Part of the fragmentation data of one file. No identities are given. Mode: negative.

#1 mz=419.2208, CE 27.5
{82.9544, 999} {61.9884, 918} {59.0138, 307} {91.0860, 302} {250.2057, 257} {89.8688, 233} {76.8758, 228}

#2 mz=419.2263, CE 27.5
{419.2259, 999} {98.9911, 316} {117.0016, 266} {125.8733, 238} {301.2168, 120} {157.8632, 72} {70.9959, 48} {68.9981, 29} {101.9781, 26} {114.9859, 26} {59.0137, 23} {302.2209, 20} {73.0114, 16} {56.9804, 15}

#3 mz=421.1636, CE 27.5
{421.1663, 999} {367.9063, 149} {61.9882, 143} {101.0243, 140} {58.9892, 136} {212.0883, 136} {127.9579, 131}

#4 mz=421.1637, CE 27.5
{421.1638, 999} {277.1224, 339} {146.0825, 241} {196.9616, 102} {351.9988, 96} {227.8316, 89} {102.1399, 85}

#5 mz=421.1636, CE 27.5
{421.1635, 999} {69.3522, 223} {182.2619, 58} {158.4442, 50} {61.7160, 46} {68.0922, 46} {279.1923, 44} {86.8609, 42} {177.4317, 42}

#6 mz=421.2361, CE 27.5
{118.8997, 999} {94.9251, 358} {99.9257, 301} {127.8704, 280} {128.8781, 262} {89.0245, 242} {386.1181, 211} {293.2109, 192} {331.1880, 153} {383.1081, 153} {352.0046, 112} {402.2693, 104} {255.8243, 102} {88.9883, 99}

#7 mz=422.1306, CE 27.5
{61.9883, 999}

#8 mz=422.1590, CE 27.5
{61.9883, 999} {78.9189, 95}

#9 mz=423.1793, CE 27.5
{423.1769, 999} {82.9541, 476} {59.0138, 407} {381.1737, 350} {397.2087, 331} {157.1537, 223} {225.9602, 223} {72.8761, 221} {207.9758, 219}

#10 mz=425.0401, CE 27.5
{201.0255, 999} {59.0138, 754} {343.0370, 273} {284.0114, 133} {141.9997, 82} {280.9496, 80} {157.0358, 72} {202.0271, 70} {184.0102, 63} {282.9477, 60} {344.0392, 49}

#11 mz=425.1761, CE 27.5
{425.1762, 999} {59.0136, 90} {387.2029, 87} {71.0139, 68} {101.0241, 53} {240.7728, 40} {330.0827, 38} {292.9727, 37} {330.6693, 35}

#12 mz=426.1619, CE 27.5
{61.9883, 999} {59.0138, 178}

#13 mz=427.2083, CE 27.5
{61.9883, 999}

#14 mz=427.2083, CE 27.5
{61.9883, 999}

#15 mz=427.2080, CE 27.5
{61.9883, 999}

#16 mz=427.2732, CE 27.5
{427.2709, 999} {151.0639, 464} {152.0719, 444} {61.9882, 417} {96.9602, 373} {59.0139, 308} {121.0298, 258} {327.8636, 232}

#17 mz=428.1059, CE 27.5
{428.1060, 999} {99.9259, 767} {118.8998, 736} {135.9024, 247} {96.9600, 160} {116.9287, 130} {392.1278, 112} {115.9209, 95} {59.0136, 91} {134.8943, 79} {119.9075, 50} {61.9882, 45} {119.8997, 42} {100.9263, 29}

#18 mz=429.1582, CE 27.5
{116.9286, 999} {115.9208, 525} {99.9258, 454} {393.1372, 386} {100.9336, 348} {429.1582, 343} {61.9883, 219} {375.1287, 109} {293.0500, 81} {407.1164, 75} {329.2329, 72} {394.1385, 63} {411.1468, 55} {84.9387, 42}

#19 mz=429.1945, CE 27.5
{115.9208, 999} {100.9336, 567} {116.9287, 83} {99.9258, 79} {172.9547, 47} {116.9209, 44} {429.1955, 43}

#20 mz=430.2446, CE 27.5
{61.9883, 999} {152.9959, 762} {78.9591, 402} {59.0137, 64} {96.9695, 60}

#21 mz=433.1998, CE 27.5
{61.9883, 999} {59.0137, 859} {192.9576, 427} {209.1183, 275} {190.1434, 195} {240.7266, 194} {162.8389, 186}

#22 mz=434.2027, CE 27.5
{61.9883, 999} {59.0137, 60}

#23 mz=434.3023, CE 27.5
{127.8703, 999} {399.1216, 986} {162.8392, 693} {398.1277, 691} {125.8729, 581} {397.1242, 436} {61.9882, 423} {391.2943, 410} {160.8420, 342} {128.8783, 295} {298.9722, 203} {59.0138, 182} {100.9983, 146} {141.8690, 140}

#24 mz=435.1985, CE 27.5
{61.9883, 999}

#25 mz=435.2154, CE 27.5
{399.1208, 999} {162.8393, 618} {61.9881, 414} {237.1494, 325} {352.9165, 281} {127.8705, 274} {125.8730, 238} {397.1237, 232} {319.9999, 225} {194.9278, 222} {225.0769, 216} {59.0137, 206} {66.9787, 194} {131.0064, 184}

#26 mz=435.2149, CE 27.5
{61.9882, 999} {59.0138, 749} {435.2169, 612} {198.7617, 337} {381.4245, 325} {126.8530, 316}

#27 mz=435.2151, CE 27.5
{59.0137, 999} {435.2184, 436} {61.9883, 430} {83.0880, 212} {119.9968, 182} {301.2023, 167} {279.2018, 158} {66.9097, 140}

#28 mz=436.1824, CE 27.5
{61.9883, 999} {274.0808, 31}

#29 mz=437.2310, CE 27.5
{59.0137, 999} {61.9883, 911} {201.1133, 527} {212.2171, 341} {336.0050, 336} {125.8731, 329} {58.0204, 303}

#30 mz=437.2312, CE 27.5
{355.1891, 999} {127.8704, 177} {329.2078, 160} {59.0137, 137} {61.9882, 123} {96.9598, 93} {215.1270, 91} {337.1769, 88} {399.1044, 79} {159.8592, 76} {62.0622, 66} {353.2375, 62}

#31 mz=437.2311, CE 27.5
{61.9883, 999} {437.2311, 431} {96.9602, 412} {59.0139, 380} {88.9880, 379} {152.9972, 349} {237.8148, 331} {226.8491, 324} {175.0555, 323} {239.2044, 312}

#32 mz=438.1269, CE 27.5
{438.1270, 999} {118.8998, 699} {99.9259, 356} {402.1504, 128} {115.9207, 57} {134.8949, 57} {135.9028, 56} {116.9288, 43} {100.9337, 32} {119.8998, 31} {96.9600, 30}

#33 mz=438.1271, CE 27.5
{438.1273, 999} {118.8998, 826} {99.9259, 385} {402.1503, 222} {96.9601, 103} {134.8948, 100} {116.9286, 93} {115.9206, 78} {135.9027, 47} {100.9336, 36} {119.9077, 26}

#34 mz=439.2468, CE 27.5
{61.9882, 999} {88.9879, 985} {59.0137, 963} {439.2433, 685} {192.9589, 532} {70.9758, 503} {265.7105, 451} {96.9603, 450} {275.1276, 332}

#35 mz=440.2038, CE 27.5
{61.9883, 999}

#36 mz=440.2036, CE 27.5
{61.9883, 999}

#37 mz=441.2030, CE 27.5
{441.2029, 999} {254.1553, 72} {294.1496, 33} {348.1959, 22} {101.0608, 19} {278.1204, 19} {384.1314, 18} {70.9713, 14} {255.1560, 11} {333.1720, 11} {410.4395, 8}

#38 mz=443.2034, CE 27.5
{61.9883, 999} {59.0138, 148} {309.2078, 33}

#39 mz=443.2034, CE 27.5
{61.9883, 999} {275.2013, 55}

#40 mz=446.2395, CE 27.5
{61.9883, 999} {152.9958, 222} {78.9590, 124} {59.0138, 42}

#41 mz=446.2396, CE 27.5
{61.9883, 999} {152.9959, 951} {78.9591, 452} {59.0138, 143} {96.9700, 55} {171.0068, 51}

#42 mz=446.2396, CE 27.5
{61.9883, 999} {152.9960, 146} {78.9591, 90} {59.0138, 53}

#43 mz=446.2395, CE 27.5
{61.9883, 999} {152.9957, 63} {78.9592, 36}

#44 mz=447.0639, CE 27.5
{225.0076, 999} {208.9763, 402} {279.2330, 314} {243.0177, 113} {226.0087, 48} {74.9907, 35}

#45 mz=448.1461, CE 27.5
{61.9883, 999} {223.0977, 56} {328.0545, 45}

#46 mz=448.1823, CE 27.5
{61.9883, 999} {59.0137, 100}

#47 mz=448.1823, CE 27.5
{61.9883, 999} {59.0138, 49}

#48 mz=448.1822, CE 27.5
{61.9883, 999} {59.0138, 48}

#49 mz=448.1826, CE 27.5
{61.9883, 999}

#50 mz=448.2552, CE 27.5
{61.9883, 999} {78.9591, 114} {149.0008, 34} {152.9960, 34}

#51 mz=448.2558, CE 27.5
{61.9883, 999} {152.9959, 161} {78.9590, 91} {251.2016, 82}

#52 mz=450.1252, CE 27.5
{61.9883, 999}

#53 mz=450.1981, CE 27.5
{61.9883, 999} {59.0138, 42}

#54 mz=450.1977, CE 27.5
{61.9883, 999} {59.0138, 53}

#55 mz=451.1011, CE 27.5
{121.0296, 999} {451.0992, 123} {59.0137, 111} {350.2764, 67}

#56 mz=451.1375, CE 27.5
{59.0138, 999} {350.1409, 990} {263.0462, 741} {186.1534, 690} {52.9691, 670}

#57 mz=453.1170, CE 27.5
{453.1166, 999} {346.4107, 482} {317.3257, 479} {351.2816, 444} {309.9331, 410} {347.7900, 404} {317.7891, 367} {399.8537, 363}

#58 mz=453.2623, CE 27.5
{127.8704, 999} {125.8733, 962} {245.0036, 400} {103.0148, 400} {159.8604, 374} {59.0137, 322} {157.8633, 284} {281.9702, 265} {417.1082, 251} {260.9981, 142} {453.2650, 139} {280.9773, 130} {216.0009, 121} {122.8944, 120}

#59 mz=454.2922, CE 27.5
{61.9883, 999}

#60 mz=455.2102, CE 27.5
{172.9547, 999} {115.9208, 985} {116.9286, 913} {100.9336, 398} {99.9258, 273} {455.2095, 229} {382.1087, 123} {71.0138, 117} {383.1039, 111} {154.9440, 104} {125.8735, 66} {127.8705, 49} {281.2490, 46} {173.9554, 42}

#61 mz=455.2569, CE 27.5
{256.2363, 999} {258.2421, 699} {257.2395, 666} {78.9591, 370} {255.2331, 304} {80.9632, 101} {101.0607, 71} {140.0116, 71} {198.0418, 66} {282.9150, 52} {386.4660, 49} {142.0162, 45} {112.0373, 42} {146.0255, 42}

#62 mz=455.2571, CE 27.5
{69.3895, 999} {211.8165, 264} {160.1638, 244} {54.2205, 242} {290.6516, 237} {65.4697, 236} {129.1383, 232} {113.7127, 225} {76.2564, 218} {161.3172, 217} {65.2907, 208}

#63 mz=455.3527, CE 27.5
{455.3529, 999} {61.9884, 15} {255.2326, 8}

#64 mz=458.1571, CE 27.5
{61.9883, 999} {395.1595, 48}

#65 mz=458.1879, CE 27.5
{61.9883, 999} {59.0138, 38}

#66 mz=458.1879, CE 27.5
{61.9883, 999} {59.0138, 38}

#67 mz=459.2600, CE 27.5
{59.0138, 999} {237.1496, 152} {325.2024, 110} {61.9884, 84} {152.9958, 49} {289.1806, 41} {91.0402, 35}

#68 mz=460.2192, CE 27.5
{61.9883, 999}

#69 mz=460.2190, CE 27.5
{61.9883, 999}

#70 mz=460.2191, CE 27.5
{61.9883, 999}

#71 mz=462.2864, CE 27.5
{69.3665, 999} {98.2255, 526} {306.5544, 375} {160.1126, 342} {242.6305, 334} {132.8848, 317} {69.4421, 303} {140.2994, 302} {73.9219, 287} {94.5713, 285}

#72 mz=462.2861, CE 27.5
{69.2831, 999} {343.8510, 175} {299.5284, 170} {100.8935, 165} {53.1045, 160} {67.4817, 157}

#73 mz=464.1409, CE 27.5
{61.9883, 999}

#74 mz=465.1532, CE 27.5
{465.1528, 999} {59.0138, 386} {61.9691, 231} {73.0302, 218}

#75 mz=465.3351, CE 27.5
{224.8311, 999} {300.3102, 953} {122.8521, 913} {116.8510, 893}

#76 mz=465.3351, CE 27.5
{162.8388, 999} {406.3063, 831} {198.8503, 761} {160.8423, 756} {89.0756, 665}

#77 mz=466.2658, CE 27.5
{61.9883, 999}

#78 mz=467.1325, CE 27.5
{125.0250, 999} {135.0451, 979} {293.0862, 957} {239.0078, 901} {273.9794, 894} {101.0717, 793}

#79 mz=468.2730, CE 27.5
{468.2736, 999} {70.9756, 41} {53.8929, 29} {147.1497, 27} {60.8975, 26}

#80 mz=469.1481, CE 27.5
{82.9541, 999} {133.0296, 70} {112.9880, 38} {80.9169, 34}

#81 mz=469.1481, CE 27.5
{82.9541, 999} {133.0296, 70} {112.9880, 38} {80.9169, 34}

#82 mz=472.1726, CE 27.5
{61.9883, 999}

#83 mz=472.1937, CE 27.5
{61.9883, 999}

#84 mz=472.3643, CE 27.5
{149.0093, 999} {179.0351, 976} {135.0454, 874} {311.0409, 194} {418.4113, 102} {427.7575, 96} {432.8709, 95} {219.0307, 93} {112.9875, 92} {237.1129, 90}

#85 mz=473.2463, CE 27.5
{152.9961, 999} {78.9591, 734} {61.9883, 678} {79.9575, 600} {319.2272, 466} {56.9721, 409} {269.7207, 389} {277.2195, 383}

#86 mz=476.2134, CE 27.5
{61.9883, 999}

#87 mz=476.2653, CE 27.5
{279.2329, 999} {301.2174, 252} {78.9590, 192} {280.2353, 78} {196.0377, 55} {61.9883, 36}

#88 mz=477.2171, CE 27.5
{417.1959, 999} {477.2162, 373} {132.9820, 107} {461.1858, 79} {301.2178, 75} {319.2273, 70} {418.2004, 60} {391.2167, 53} {389.2000, 47} {59.0147, 36}

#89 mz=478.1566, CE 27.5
{61.9883, 999}

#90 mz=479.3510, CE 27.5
{165.1112, 999} {80.9662, 922} {444.8823, 905} {190.1506, 763}

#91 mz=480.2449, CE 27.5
{61.9883, 999}

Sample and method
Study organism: Sagittaria trifolia
Acquired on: Q Exactive
Project: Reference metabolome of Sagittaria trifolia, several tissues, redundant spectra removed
